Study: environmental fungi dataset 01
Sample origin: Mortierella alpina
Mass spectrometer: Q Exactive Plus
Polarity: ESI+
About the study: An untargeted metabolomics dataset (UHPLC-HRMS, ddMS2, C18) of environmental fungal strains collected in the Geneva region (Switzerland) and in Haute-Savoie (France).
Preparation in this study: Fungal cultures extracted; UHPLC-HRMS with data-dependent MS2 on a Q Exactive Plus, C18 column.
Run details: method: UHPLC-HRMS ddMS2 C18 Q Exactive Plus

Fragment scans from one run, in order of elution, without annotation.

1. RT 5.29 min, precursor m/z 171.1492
strong (>30%): 72.045 89.072 171.149
medium (5-30%): 55.055 83.086
weak (<5%): 69.071 88.953 92.050 93.053 93.058 94.061 97.008 111.081 125.096 126.955 130.009 144.967 148.018

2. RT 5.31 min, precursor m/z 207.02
strong (>30%): 115.964 116.972 133.975
medium (5-30%): 55.019 143.016 156.991 165.991 184.002
weak (<5%): 57.936 74.938 84.947 98.962 102.957 115.021 129.980 138.980 198.018 207.017

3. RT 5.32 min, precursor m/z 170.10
strong (>30%): 170.097
medium (5-30%): 92.050 93.058 128.951 146.961
weak (<5%): 55.935 65.039 119.957 146.982 148.977

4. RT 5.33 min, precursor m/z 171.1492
strong (>30%): 72.045 89.072 171.149
medium (5-30%): 55.055 83.086
weak (<5%): 69.071 88.953 92.050 93.053 93.058 94.061 97.008 97.102 120.024 122.835 148.019

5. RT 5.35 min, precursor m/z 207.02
strong (>30%): 115.964 133.975
medium (5-30%): 55.019 116.972 129.980 143.016 156.991 165.991 184.002
weak (<5%): 74.938 84.946 95.086 102.957 115.022 142.976 147.991 175.043 207.018

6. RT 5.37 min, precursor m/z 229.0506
strong (>30%): 229.051
medium (5-30%): 67.007
weak (<5%): 99.134

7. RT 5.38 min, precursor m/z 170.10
strong (>30%): 170.097
medium (5-30%): 92.050 93.058 128.951 146.961
weak (<5%): 55.935 65.039 153.070

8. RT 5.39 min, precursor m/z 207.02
strong (>30%): 115.964 133.975 184.002
medium (5-30%): 55.019 116.972 129.980 143.016 156.991 165.991
weak (<5%): 57.936 74.938 84.946 102.957 115.022 119.016 138.980 142.975 175.043

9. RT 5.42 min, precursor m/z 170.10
strong (>30%): 170.096
medium (5-30%): 92.050 93.058 128.951 146.961
weak (<5%): 55.935 65.039 88.969 114.972 146.981 153.070

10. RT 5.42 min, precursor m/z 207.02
strong (>30%): 115.964 133.975
medium (5-30%): 55.019 116.972 143.016 156.991 165.991 184.002
weak (<5%): 74.938 84.946 102.957 115.022 129.980 138.981 198.018

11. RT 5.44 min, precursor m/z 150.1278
strong (>30%): 150.128
medium (5-30%): 67.936 126.972 135.104 140.952 144.983
weak (<5%): 51.941 68.943 85.946 103.956 118.943 119.951 121.089 122.032 128.952 131.951 142.967 146.975

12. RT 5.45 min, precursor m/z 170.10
strong (>30%): 170.097
medium (5-30%): 92.050 93.058 128.951 146.962
weak (<5%): 55.935 65.039 88.969 114.972 128.062 153.070

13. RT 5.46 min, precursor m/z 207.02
strong (>30%): 115.964 133.975
medium (5-30%): 55.019 116.972 143.016 156.991 165.991 184.002
weak (<5%): 74.938 84.946 98.962 102.957 115.022 129.980 138.980 142.975 198.018

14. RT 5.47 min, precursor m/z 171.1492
strong (>30%): 72.045 89.072 171.149
medium (5-30%): 55.055 83.086
weak (<5%): 69.071 88.953 93.053 93.058 94.061 97.008 120.911

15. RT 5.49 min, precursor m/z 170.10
strong (>30%): 170.096
medium (5-30%): 92.050 93.058 128.951 146.961
weak (<5%): 55.935 88.969 153.070

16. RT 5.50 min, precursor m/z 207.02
strong (>30%): 115.964 133.975
medium (5-30%): 55.019 116.972 129.980 143.017 156.991 165.991 184.002
weak (<5%): 74.938 84.946 102.957 115.021 142.975 147.991 198.017

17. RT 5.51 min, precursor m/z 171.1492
strong (>30%): 72.045 89.072 171.149
medium (5-30%): 55.055 83.086
weak (<5%): 65.039 69.070 79.055 88.953 92.050 93.053 93.058 94.061 97.008 107.086

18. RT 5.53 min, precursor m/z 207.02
strong (>30%): 115.964 133.975 184.002
medium (5-30%): 55.019 116.972 143.016 156.990 165.991
weak (<5%): 74.938 84.946 98.962 102.957 115.022 129.980 138.980 142.975 175.043 198.018

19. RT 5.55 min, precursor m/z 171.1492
strong (>30%): 72.045 89.072 171.149
medium (5-30%): 55.055 83.086
weak (<5%): 69.071 88.953 92.050 93.053 93.058 94.061 95.086 97.008 125.096 153.127

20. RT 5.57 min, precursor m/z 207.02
strong (>30%): 115.964 133.975
medium (5-30%): 55.019 116.972 143.016 156.991 165.991 184.002
weak (<5%): 57.936 74.938 98.962 102.957 115.022 129.980 138.980 142.975 175.042 198.016

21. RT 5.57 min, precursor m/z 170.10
strong (>30%): 170.097
medium (5-30%): 92.050 93.058 128.951 146.961
weak (<5%): 55.935 65.039 88.969 114.972 146.982 153.070

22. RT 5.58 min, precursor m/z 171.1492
strong (>30%): 72.045 89.072 171.149
medium (5-30%): 55.055 83.086
weak (<5%): 67.004 69.071 92.050 93.053 93.058 94.061 126.956 148.018

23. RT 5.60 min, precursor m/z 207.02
strong (>30%): 115.965 116.972 133.975
medium (5-30%): 55.019 129.980 143.016 156.991 165.991 184.002
weak (<5%): 65.912 65.916 74.938 84.946 102.957 115.022 138.981 175.042 198.017

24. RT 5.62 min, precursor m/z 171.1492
strong (>30%): 72.045 89.072 171.149
medium (5-30%): 55.055 83.086
weak (<5%): 69.070 92.050 94.061 155.008

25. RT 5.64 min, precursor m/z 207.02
strong (>30%): 115.964 133.975 184.002
medium (5-30%): 55.019 116.972 129.980 143.016 156.991 165.990
weak (<5%): 57.936 73.065 74.938 84.946 115.021 138.980 142.975 175.042 207.017

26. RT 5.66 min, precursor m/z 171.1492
strong (>30%): 72.045 89.072 171.149
medium (5-30%): 55.055 83.086
weak (<5%): 57.071 69.071 89.869 92.050 93.053 93.058 94.061

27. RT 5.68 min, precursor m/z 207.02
strong (>30%): 115.964 116.972 133.975 184.002
medium (5-30%): 55.019 143.016 156.990 165.991
weak (<5%): 57.936 74.938 84.946 91.058 102.957 115.021 129.980 142.975 175.043

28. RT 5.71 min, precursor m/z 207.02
strong (>30%): 115.964 133.975
medium (5-30%): 55.019 116.972 143.016 156.991 165.991 184.002
weak (<5%): 74.938 84.946 98.962 102.957 115.022 129.979 138.980 142.976 207.017

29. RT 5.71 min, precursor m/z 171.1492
strong (>30%): 72.045 89.072 171.149
medium (5-30%): 55.055 83.086
weak (<5%): 57.071 69.071 92.050 93.053 93.058 94.061 97.102 114.948

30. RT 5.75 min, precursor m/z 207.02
strong (>30%): 115.964 133.975 184.002
medium (5-30%): 55.019 116.972 129.980 143.016 156.991 165.991
weak (<5%): 57.936 74.938 84.947 98.962 102.957 115.022 175.042 198.018 207.018

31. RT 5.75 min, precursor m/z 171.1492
strong (>30%): 72.045 89.072 171.149
medium (5-30%): 55.055 83.086
weak (<5%): 69.071 93.058 94.061

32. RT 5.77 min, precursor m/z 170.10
strong (>30%): 170.097
medium (5-30%): 92.050 93.058 128.951 146.961
weak (<5%): 55.935 153.070

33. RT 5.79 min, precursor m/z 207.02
strong (>30%): 115.964 116.972 133.975
medium (5-30%): 55.019 143.016 156.991 165.991 184.002
weak (<5%): 57.936 74.938 84.946 102.957 119.017 129.980 138.980 142.975 175.044 207.018

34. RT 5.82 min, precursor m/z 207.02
strong (>30%): 115.964 133.975
medium (5-30%): 55.019 116.972 143.016 156.990 165.991 184.002
weak (<5%): 74.939 84.946 102.957 115.022 129.980 138.981 142.975 175.043 198.017 207.017

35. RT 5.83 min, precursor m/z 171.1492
strong (>30%): 72.045 89.072 171.149
medium (5-30%): 55.055 83.086
weak (<5%): 67.005 69.071 93.053 93.058 93.070 94.061 124.162 126.955 129.101 135.118

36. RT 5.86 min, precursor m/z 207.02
strong (>30%): 115.964 133.975
medium (5-30%): 55.019 116.972 143.016 156.991 165.991 184.001
weak (<5%): 74.938 84.946 98.962 102.957 129.980 138.980 142.975 175.043 198.018 207.017

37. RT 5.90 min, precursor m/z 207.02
strong (>30%): 115.964 133.975 184.002
medium (5-30%): 55.019 116.972 143.016 156.991 165.991
weak (<5%): 57.936 74.938 84.946 102.957 115.021 119.017 129.980 138.980 142.975 207.017

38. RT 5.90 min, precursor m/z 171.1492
strong (>30%): 72.045 89.072 171.149
medium (5-30%): 55.055 83.086
weak (<5%): 69.071 92.050 93.053 93.058 93.071 94.061 153.128

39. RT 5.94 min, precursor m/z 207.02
strong (>30%): 115.964 133.975 184.002
medium (5-30%): 55.019 116.972 143.016 156.991 165.991
weak (<5%): 57.936 74.938 84.946 98.962 102.957 115.022 129.980 142.975 198.017 207.018

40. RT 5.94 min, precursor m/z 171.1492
strong (>30%): 72.045 89.072 171.149
medium (5-30%): 55.055 83.086
weak (<5%): 69.071 92.050 93.053 93.058 94.061 97.101 126.054 135.117 153.092

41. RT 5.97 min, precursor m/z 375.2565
strong (>30%): 55.019 57.071 71.086 143.016 175.042 193.053
medium (5-30%): 85.102 89.006 115.021 343.230
weak (<5%): 171.921

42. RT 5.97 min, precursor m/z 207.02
strong (>30%): 115.964 133.975
medium (5-30%): 55.019 116.972 129.980 143.016 156.991 165.991 184.002
weak (<5%): 57.936 74.938 84.946 98.962 102.957 115.022 138.980 142.975 175.042

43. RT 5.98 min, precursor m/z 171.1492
strong (>30%): 72.045 89.072 171.149
medium (5-30%): 55.055 83.086
weak (<5%): 69.071 92.050 93.053 93.058 94.061 155.893

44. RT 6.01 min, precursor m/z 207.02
strong (>30%): 115.964 133.975
medium (5-30%): 55.019 116.972 143.016 156.990 165.992 184.002
weak (<5%): 57.936 74.938 84.946 98.962 102.957 129.980 138.980 142.976 175.043

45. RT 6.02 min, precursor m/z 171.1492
strong (>30%): 72.045 89.072 171.149
medium (5-30%): 55.055 83.086
weak (<5%): 69.071 92.050 93.053 93.058 94.061

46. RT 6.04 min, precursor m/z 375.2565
strong (>30%): 55.019 143.016 175.042 193.053
medium (5-30%): 57.071 71.086 85.102 89.006 115.022 343.228 375.256
weak (<5%): 161.027

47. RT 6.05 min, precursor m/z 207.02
strong (>30%): 115.964 133.975
medium (5-30%): 55.019 116.972 143.016 165.991 184.002
weak (<5%): 57.935 74.938 84.946 98.962 102.957 115.021 129.980 138.980 142.975 147.990 156.991

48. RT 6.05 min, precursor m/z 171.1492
strong (>30%): 72.045 89.072 171.149
medium (5-30%): 55.055 83.086
weak (<5%): 57.070 69.071 93.053 93.058 94.061 97.065 97.101

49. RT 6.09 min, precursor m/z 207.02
strong (>30%): 115.964 133.975
medium (5-30%): 55.019 116.972 143.016 156.991 165.991 184.002
weak (<5%): 74.938 84.946 95.086 98.962 102.957 115.022 129.980 138.981 142.975 198.017

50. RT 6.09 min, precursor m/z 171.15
strong (>30%): 72.045 89.072 171.149
medium (5-30%): 55.055 83.086
weak (<5%): 69.071 92.050 93.058 94.061 104.058

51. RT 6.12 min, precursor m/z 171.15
strong (>30%): 72.045 89.072 171.149
medium (5-30%): 55.055 83.086
weak (<5%): 69.071 92.050 93.053 93.058 94.061 107.086 153.092

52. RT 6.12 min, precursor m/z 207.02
strong (>30%): 115.965 133.975
medium (5-30%): 55.019 116.972 129.980 143.016 156.991 165.991 184.002
weak (<5%): 67.055 81.070 84.946 95.086 98.962 115.021 119.016 142.975 207.018

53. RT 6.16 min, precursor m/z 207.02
strong (>30%): 115.965 133.975
medium (5-30%): 55.019 116.972 143.016 156.991 165.991 184.002
weak (<5%): 57.936 74.938 84.946 95.086 98.962 102.957 115.021 129.980 138.980 142.976

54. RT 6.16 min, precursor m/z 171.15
strong (>30%): 72.045 89.072 171.149
medium (5-30%): 55.055 83.086
weak (<5%): 59.087 69.071 92.050 93.053 93.058 94.061 107.086 125.096

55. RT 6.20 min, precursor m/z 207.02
strong (>30%): 115.964 133.975
medium (5-30%): 55.019 116.972 143.016 156.991 165.991 184.002
weak (<5%): 57.936 74.938 84.946 102.957 115.022 129.980 175.043

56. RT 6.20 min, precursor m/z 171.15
strong (>30%): 72.045 89.072 171.149
medium (5-30%): 55.055 83.086
weak (<5%): 69.071 81.070 93.053 93.058 94.061 102.854 107.086

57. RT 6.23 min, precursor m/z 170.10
strong (>30%): 170.097
medium (5-30%): 92.050 93.058
weak (<5%): 65.039 128.951 146.962

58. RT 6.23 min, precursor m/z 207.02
strong (>30%): 115.964 116.972 133.975
medium (5-30%): 55.019 143.016 156.990 165.991 184.002
weak (<5%): 57.936 74.938 84.946 98.962 102.957 115.021 129.980 138.980 142.975 207.017

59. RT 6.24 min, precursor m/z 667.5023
strong (>30%): 60.045 526.484 667.503
medium (5-30%): 69.071 264.269 282.279 300.290
weak (<5%): 51.050 55.055 57.071 95.086 142.027 294.361 367.335 508.473

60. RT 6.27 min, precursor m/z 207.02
strong (>30%): 115.964 133.975 184.001
medium (5-30%): 55.019 116.972 143.016 156.991 165.991
weak (<5%): 57.936 74.938 84.946 98.962 102.957 115.022 129.980 138.980 175.042 207.018

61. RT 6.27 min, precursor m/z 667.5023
strong (>30%): 60.045 526.484 667.501
medium (5-30%): 282.279 300.290
weak (<5%): 56.050 67.055 69.071 83.086 97.102 196.086 264.270 265.253 297.031 504.527 508.473

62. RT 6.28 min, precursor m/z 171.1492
strong (>30%): 72.045 89.072 171.149
medium (5-30%): 55.055 83.086
weak (<5%): 69.071 83.923 92.050 93.053 93.058 94.061

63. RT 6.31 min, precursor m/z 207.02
strong (>30%): 115.964 133.975
medium (5-30%): 55.019 116.972 143.016 156.991 165.991 184.002
weak (<5%): 74.938 84.946 92.949 95.076 102.957 115.022 129.980 138.980 142.975 175.043

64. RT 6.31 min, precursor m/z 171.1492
strong (>30%): 72.045 89.072 171.149
medium (5-30%): 55.055 83.086
weak (<5%): 56.014 69.071 92.050 93.058 94.061 154.805

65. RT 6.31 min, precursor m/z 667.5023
strong (>30%): 60.045 526.483 667.502
medium (5-30%): 69.071 265.253 282.279 300.289
weak (<5%): 55.055 63.974 67.055 81.071 142.027 304.763 337.133 345.271

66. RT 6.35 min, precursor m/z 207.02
strong (>30%): 115.964 133.975 184.002
medium (5-30%): 55.019 116.972 143.016 156.991 165.991
weak (<5%): 74.938 84.946 102.957 119.016 129.980 138.980 142.975 207.018

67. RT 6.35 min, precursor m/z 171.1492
strong (>30%): 72.045 89.072 171.149
medium (5-30%): 55.055 83.086
weak (<5%): 69.071 92.050 93.053 93.058 94.061 161.068

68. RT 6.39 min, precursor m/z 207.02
strong (>30%): 115.964 133.975
medium (5-30%): 55.019 116.972 143.016 156.991 165.991 184.002
weak (<5%): 57.936 74.939 84.946 102.957 115.022 129.980 138.981 142.975 151.038 157.056

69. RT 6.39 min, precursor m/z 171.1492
strong (>30%): 72.045 89.072 171.149
medium (5-30%): 55.055 83.086
weak (<5%): 69.070 92.050 93.053 93.058 94.061

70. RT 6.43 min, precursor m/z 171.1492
strong (>30%): 72.045 89.072 171.149
medium (5-30%): 55.055 83.086
weak (<5%): 69.071 92.050 93.053 93.058 94.061 148.828 153.127 154.074

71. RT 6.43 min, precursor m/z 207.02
strong (>30%): 115.964 133.975 184.001
medium (5-30%): 55.019 116.972 143.016 156.991 165.991
weak (<5%): 67.940 84.947 102.957 129.980 138.980 175.043

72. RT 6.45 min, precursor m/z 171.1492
strong (>30%): 72.045 89.072 171.149
medium (5-30%): 55.055 83.086
weak (<5%): 69.071 92.050 93.058 94.061 126.055 166.014

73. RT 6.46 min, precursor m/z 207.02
strong (>30%): 115.964 133.975
medium (5-30%): 55.019 116.972 143.016 156.991 165.991 184.002
weak (<5%): 74.938 84.947 129.980 138.980 142.976

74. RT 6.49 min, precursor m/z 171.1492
strong (>30%): 72.045 89.072 171.149
medium (5-30%): 55.055 83.086
weak (<5%): 57.000 69.071 92.050 93.053 93.058 94.061 130.067
